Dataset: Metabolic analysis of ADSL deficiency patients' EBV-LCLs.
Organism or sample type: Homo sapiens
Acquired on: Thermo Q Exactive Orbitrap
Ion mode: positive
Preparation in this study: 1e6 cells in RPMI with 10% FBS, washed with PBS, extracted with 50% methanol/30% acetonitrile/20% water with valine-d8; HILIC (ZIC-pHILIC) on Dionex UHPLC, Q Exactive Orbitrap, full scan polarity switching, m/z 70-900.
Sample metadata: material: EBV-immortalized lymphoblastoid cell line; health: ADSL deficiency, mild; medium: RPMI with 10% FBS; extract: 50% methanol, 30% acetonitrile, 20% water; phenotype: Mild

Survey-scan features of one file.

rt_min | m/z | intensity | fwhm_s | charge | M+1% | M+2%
12.07 | 187.097 | 7.9e4 | 17 | - | - | -
12.07 | 261.144 | 7.4e4 | 23 | - | - | -
12.09 | 212.062 | 1.6e5 | 5 | - | - | -
12.09 | 293.098 | 1.5e5 | 16 | - | - | -
12.09 | 174.076 | 1.4e5 | 180 | - | - | -
12.09 | 133.061 | 9.5e4 | 14 | - | - | -
12.09 | 226.107 | 8.7e4 | 92 | - | - | -
12.11 | 324.059 | 2.1e5 | 11 | - | - | -
12.11 | 219.134 | 8.1e4 | 33 | - | - | -
12.11 | 109.101 | 8.0e4 | 86 | - | - | -
12.11 | 208.118 | 7.2e4 | 49 | - | - | -
12.13 | 152.071 | 1.4e5 | 407 | - | - | -
12.13 | 105.954 | 1.1e5 | 63 | - | - | -
12.13 | 251.164 | 1.1e5 | 82 | - | - | -
12.15 | 182.081 | 9.3e4 | 135 | - | - | -
12.17 | 176.962 | 2.5e5 | 44 | - | - | -
12.17 | 203.007 | 1.7e5 | 40 | - | - | -
12.17 | 300.983 | 7.4e4 | 25 | - | - | -
12.17 | 218.943 | 7.3e4 | 28 | - | - | -
12.19 | 98.984 | 4.5e5 | 18 | - | - | -
12.19 | 243.026 | 9.8e4 | 11 | - | - | -
12.19 | 117.102 | 9.4e4 | 28 | - | - | -
12.19 | 145.979 | 7.2e4 | 9 | - | - | -
12.21 | 260.011 | 2.4e5 | 55 | - | - | -
12.21 | 184.048 | 1.2e5 | 10 | - | - | -
12.21 | 262.144 | 9.9e4 | 56 | - | - | -
12.23 | 433.887 | 1.4e5 | 25 | - | - | -
12.23 | 430.862 | 1.4e5 | 44 | - | - | -
12.23 | 256.928 | 1.0e5 | 18 | - | - | -
12.23 | 190.957 | 9.9e4 | 58 | - | - | -
12.26 | 460.824 | 3.3e5 | 37 | - | - | -
12.26 | 183.975 | 2.8e5 | 143 | - | - | -
12.26 | 336.894 | 2.5e5 | 29 | - | - | -
12.26 | 316.961 | 2.3e5 | 39 | - | - | -
12.28 | 218.984 | 4.9e5 | 58 | - | - | -
12.30 | 447.068 | 2.3e5 | 10 | - | - | -
12.30 | 373.911 | 1.7e5 | 40 | - | - | -
12.30 | 104.103 | 1.6e5 | 5 | - | - | -
12.30 | 709.934 | 1.0e5 | 20 | - | - | -
12.30 | 236.995 | 9.6e4 | 49 | - | - | -
